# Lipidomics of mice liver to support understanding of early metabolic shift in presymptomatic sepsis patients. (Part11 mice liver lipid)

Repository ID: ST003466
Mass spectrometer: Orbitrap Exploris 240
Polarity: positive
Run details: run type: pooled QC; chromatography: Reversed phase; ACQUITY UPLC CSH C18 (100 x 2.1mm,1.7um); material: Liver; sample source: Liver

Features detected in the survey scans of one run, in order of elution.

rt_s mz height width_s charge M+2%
606 892.545 6.3e5 12 - -
606 1248.368 5.4e5 6 - -
606 227.451 5.0e5 10 - -
607 809.084 2.9e6 10 1 -
607 805.575 2.9e6 9 2 -
607 870.552 2.7e6 14 - -
607 876.570 2.3e6 13 - -
607 412.778 2.0e6 7 - -
607 1201.380 1.5e6 8 2 -
607 1011.250 1.1e6 10 - -
607 942.559 1.1e6 14 - -
607 1010.250 1.1e6 10 - -
607 844.652 7.7e5 15 - -
607 1266.855 6.6e5 6 - -
607 872.559 6.3e5 13 - -
607 868.545 6.1e5 14 - -
607 848.558 6.0e5 9 - -
607 842.084 5.9e5 8 - -
607 822.088 5.4e5 8 - -
607 904.547 5.0e5 7 - -
607 776.238 4.7e5 4 - -
607 820.616 3.8e5 8 - -
608 1224.376 1.7e6 7 2 -
608 839.569 1.5e6 10 1 -
608 1200.377 6.9e5 4 - -
608 1000.259 4.5e5 12 - -
608 871.050 4.0e5 11 - -
608 1190.390 1.5e6 6 2 -
608 859.692 1.3e6 9 1 -
608 1198.374 1.2e6 8 2 -
608 938.538 1.1e6 15 1 -
608 807.076 9.1e5 8 - -
608 1232.364 8.9e5 8 2 -
608 1240.359 8.3e5 8 2 -
608 784.585 8.1e5 11 - -
608 860.522 4.8e5 15 - -
608 834.552 4.0e5 5 - -
609 1040.301 3.1e6 10 1 87
609 797.591 2.4e6 10 2 -
609 906.548 8.0e5 10 1 -
609 867.542 5.0e5 12 - -
609 1001.271 4.8e5 8 - -
609 993.188 4.3e5 8 - -
609 871.560 1.3e6 14 - -
609 967.210 1.2e6 10 - -
609 845.654 7.0e5 11 - -
609 1018.265 6.4e5 5 - -
609 944.565 5.6e5 13 - -
609 876.185 4.1e5 8 - -
609 526.432 3.6e5 7 - -
610 718.538 4.5e6 13 1 12
610 1005.167 2.5e6 11 1 91
610 1026.281 2.2e6 14 1 89
610 990.188 1.2e6 7 1 63
610 477.756 4.1e5 14 - -
610 703.216 4.1e5 12 - -
610 833.587 3.5e5 5 - -
611 1399.075 5.1e5 4 - -
611 1017.262 1.1e6 11 - -
611 740.518 3.9e5 6 - -
613 658.540 3.1e6 10 1 13
613 989.185 6.0e5 8 - -
613 1010.163 5.2e5 9 1 -
614 608.525 4.0e6 10 1 10
614 663.495 2.3e6 7 1 12
614 679.471 1.8e6 7 - -
614 1051.205 9.2e5 8 - -
614 729.229 8.2e5 10 1 -
614 796.582 5.8e5 8 - -
614 650.572 3.9e5 8 1 -
615 613.480 2.8e6 8 1 -
615 629.454 2.4e6 8 1 18
615 636.556 8.9e5 8 1 -
615 686.572 8.2e5 8 1 -
615 1071.217 5.6e5 11 - -
615 1100.266 5.0e6 10 1 94
615 1086.250 1.3e6 9 1 109
615 728.230 1.0e6 10 - -
615 1066.133 4.3e5 9 - -
616 1072.233 4.1e6 9 1 96
616 723.533 4.3e5 15 - -
617 1050.202 2.2e6 10 - -
617 1067.132 4.7e5 10 - -
619 1070.219 7.0e5 10 - -
619 816.299 5.2e5 3 - -
619 739.548 4.2e5 5 - -
620 761.239 1.5e6 16 1 -
620 1132.202 1.2e6 8 - -
620 764.573 3.5e5 3 - -
621 802.284 3.3e6 8 1 47
621 856.149 3.3e6 6 - -
621 890.283 2.9e6 10 1 62
621 954.280 1.4e6 9 1 -
621 1134.199 1.1e6 8 1 -
621 817.299 5.2e5 5 - -
621 1146.216 5.0e5 4 - -
621 876.266 5.6e6 9 1 68
621 1104.170 4.1e6 9 1 106
621 855.149 3.7e6 8 - -
621 839.173 1.4e6 7 - -
